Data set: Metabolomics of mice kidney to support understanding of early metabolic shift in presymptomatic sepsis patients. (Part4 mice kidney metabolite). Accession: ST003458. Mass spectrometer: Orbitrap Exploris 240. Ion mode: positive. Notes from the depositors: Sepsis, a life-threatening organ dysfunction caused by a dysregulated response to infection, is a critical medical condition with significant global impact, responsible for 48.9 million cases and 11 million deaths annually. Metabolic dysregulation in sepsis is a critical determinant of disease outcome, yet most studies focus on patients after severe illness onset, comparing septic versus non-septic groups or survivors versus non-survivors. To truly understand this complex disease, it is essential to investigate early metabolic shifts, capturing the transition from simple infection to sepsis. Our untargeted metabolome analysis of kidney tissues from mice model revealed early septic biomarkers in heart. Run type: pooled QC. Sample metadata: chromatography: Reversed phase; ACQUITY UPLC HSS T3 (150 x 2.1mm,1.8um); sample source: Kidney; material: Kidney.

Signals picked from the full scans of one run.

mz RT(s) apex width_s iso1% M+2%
259.108 390 2.0e6 3 - -
450.761 390 1.9e6 3 50 -
267.168 390 1.3e6 3 - -
676.682 390 1.2e6 3 116 -
595.664 390 1.1e6 3 104 -
430.262 390 1.1e6 3 - -
334.179 390 9.0e5 5 - -
649.869 390 6.6e5 3 75 -
117.070 390 5.7e5 4 - -
841.759 390 4.8e5 3 - -
356.162 390 4.0e5 4 - -
778.385 390 3.7e5 3 - -
205.084 390 3.5e5 3 - -
624.987 390 3.3e5 3 101 -
575.808 390 2.7e5 5 - -
569.378 390 1.1e6 3 - -
308.161 390 1.0e6 3 - -
285.124 390 9.9e5 3 - -
430.244 390 8.1e5 2 - -
373.281 390 8.0e5 3 - -
839.004 390 7.2e5 3 84 -
470.297 390 6.1e5 3 - -
420.757 390 4.9e5 3 - -
625.844 390 4.1e5 3 51 -
489.310 390 3.4e5 3 - -
316.128 390 3.2e5 3 - -
694.382 390 2.7e5 3 125 -
227.175 391 2.2e6 4 12 -
492.818 391 1.9e6 3 52 -
683.855 391 9.9e5 3 77 -
822.775 391 7.6e5 3 82 -
317.147 391 5.7e5 6 - -
781.151 391 4.8e5 3 104 -
543.812 391 4.6e5 3 78 -
727.098 391 4.3e5 4 - -
776.104 391 4.2e5 3 144 -
790.909 391 2.9e5 3 - -
616.331 392 2.0e6 3 35 -
260.161 392 1.4e6 3 - -
533.349 392 1.3e6 3 73 -
401.287 392 9.9e5 3 - -
309.145 392 8.3e5 3 - -
603.001 392 8.2e5 3 96 -
282.142 392 7.0e5 3 - -
584.311 392 6.2e5 3 71 -
130.086 392 6.0e5 3 - -
798.946 392 4.3e5 2 - -
808.421 392 4.1e5 4 52 -
347.707 392 3.9e5 3 - -
414.248 392 3.7e5 3 - -
811.908 392 3.6e5 3 - -
666.431 392 3.5e5 3 - -
790.662 392 3.0e5 3 - -
800.447 392 2.8e5 3 - -
409.724 392 1.7e6 3 46 -
297.127 392 1.6e6 3 - -
636.357 392 1.2e6 3 119 -
288.192 392 9.6e5 3 - -
526.962 392 9.2e5 3 97 -
316.212 392 9.0e5 3 - -
673.358 392 8.8e5 2 64 -
497.620 392 7.9e5 3 82 -
446.260 392 7.5e5 3 - -
745.927 392 7.5e5 3 84 -
166.086 392 7.4e5 3 - -
578.953 392 7.3e5 3 82 -
660.602 392 7.1e5 3 - -
586.300 392 6.8e5 3 - -
587.683 392 6.8e5 4 - -
335.716 392 6.5e5 3 - -
72.081 392 6.3e5 6 - -
174.149 392 6.1e5 3 - -
409.242 392 6.0e5 5 - -
484.276 392 5.9e5 3 - -
670.425 392 5.6e5 3 - -
660.353 392 5.5e5 3 84 -
477.769 392 5.0e5 3 - -
414.188 392 4.7e5 3 - -
185.128 392 4.4e5 3 - -
310.174 392 3.7e5 3 - -
726.412 392 3.7e5 3 - -
588.017 392 3.2e5 3 - -
328.708 392 2.9e5 3 - -
478.018 392 2.9e5 4 - -
867.928 392 2.7e5 3 - -
386.719 393 2.0e6 3 43 -
657.431 393 1.3e6 3 - -
491.250 393 9.9e5 3 - -
366.203 393 9.7e5 3 - -
601.288 393 8.8e5 3 49 -
682.380 393 8.5e5 3 53 -
534.296 393 7.2e5 3 57 -
681.673 393 6.8e5 3 122 -
486.256 393 6.3e5 3 - -
682.131 393 6.1e5 3 68 -
624.843 393 5.6e5 3 54 -
388.184 393 5.2e5 3 - -
360.213 393 4.3e5 3 - -
880.466 393 4.1e5 3 - -
702.373 393 3.6e5 3 - -
656.409 393 3.4e5 3 - -
909.170 393 2.8e5 3 161 -
705.386 393 2.5e5 4 - -
554.539 394 1.4e6 3 - -
554.288 394 1.1e6 3 67 -
256.166 394 1.1e6 3 - -
257.150 394 1.1e6 3 - -
580.293 394 9.7e5 3 113 -
296.158 394 8.6e5 3 - -
503.325 394 8.5e5 3 - -
345.214 394 8.3e5 3 - -
164.074 394 6.1e5 3 - -
689.882 394 5.2e5 3 92 -
701.402 394 5.1e5 2 - -
252.166 394 4.4e5 3 - -
658.699 394 4.2e5 3 120 -
367.194 394 3.5e5 3 - -
417.169 394 3.1e5 3 - -
782.932 394 2.0e6 3 92 -
478.272 394 1.7e6 3 55 -
651.917 394 1.1e6 3 83 -
347.172 394 1.0e6 3 - -
434.947 394 9.3e5 3 - -
364.227 394 8.4e5 3 38 -
369.153 394 6.9e5 3 - -
594.350 394 6.8e5 3 - -
488.308 394 6.7e5 3 - -
690.132 394 6.6e5 3 - -
320.161 394 5.3e5 3 - -
563.833 394 4.7e5 3 73 -
575.323 394 4.2e5 4 - -
764.458 394 3.4e5 3 159 -
132.102 395 1.9e6 3 - -
578.359 395 1.9e6 3 68 -
332.218 395 1.7e6 3 - -
253.152 395 1.4e6 3 - -
775.406 395 1.4e6 3 122 -
509.201 395 1.3e6 3 - -
716.642 395 9.0e5 3 - -
620.339 395 8.6e5 3 67 -
354.200 395 6.7e5 3 - -
716.391 395 5.1e5 3 - -
582.058 395 5.0e5 3 - -
667.341 395 4.6e5 3 - -
687.880 395 4.1e5 3 91 -
201.123 395 4.0e5 4 - -
598.356 395 3.9e5 3 - -
364.188 395 3.0e5 3 - -
568.776 395 2.8e5 3 - -
260.161 396 2.0e6 3 - -
282.143 396 1.2e6 3 - -
697.705 396 1.1e6 3 123 -
295.165 396 1.1e6 3 - -
487.219 396 1.0e6 3 - -
741.463 396 1.0e6 3 - -
874.831 396 9.7e5 3 - -
469.602 396 9.4e5 3 75 -
738.651 396 7.9e5 3 - -
475.349 396 7.8e5 3 - -
875.032 396 7.6e5 3 - -
694.720 396 7.3e5 3 123 -
377.185 396 7.2e5 3 - -
738.402 396 7.0e5 3 - -
874.631 396 6.8e5 2 - -
743.722 396 5.3e5 3 - -
875.232 396 4.9e5 3 - -
581.807 396 4.1e5 3 - -
874.429 396 3.6e5 3 - -
807.448 396 2.9e5 3 - -
223.154 396 2.5e5 10 - -
511.347 396 1.7e6 3 - -
703.899 396 1.7e6 3 76 -
489.275 396 1.6e6 3 - -
368.216 396 1.4e6 3 - -
558.832 396 1.2e6 3 56 -
651.706 396 1.1e6 3 91 -
846.469 396 8.2e5 3 86 -
636.368 396 5.9e5 2 139 -
729.360 396 5.5e5 3 - -
171.113 396 4.7e5 4 - -
738.148 396 4.6e5 3 - -
514.372 396 4.3e5 3 - -
399.260 396 4.0e5 7 - -
283.142 396 3.9e5 3 - -
776.441 396 2.6e5 3 - -
592.355 396 2.5e5 3 - -
433.748 397 1.7e6 3 56 -
256.166 397 1.5e6 3 - -
511.794 397 1.5e6 3 63 -
331.989 397 1.4e6 3 55 -
302.207 397 1.3e6 3 - -
549.783 397 1.2e6 3 - -
644.909 397 1.1e6 3 75 -
680.412 397 1.0e6 3 - -
687.386 397 9.0e5 3 127 -
446.241 397 8.1e5 3 - -
358.174 397 8.0e5 3 - -
296.158 397 7.8e5 3 - -
430.276 397 7.6e5 3 72 -
415.219 397 7.1e5 3 - -
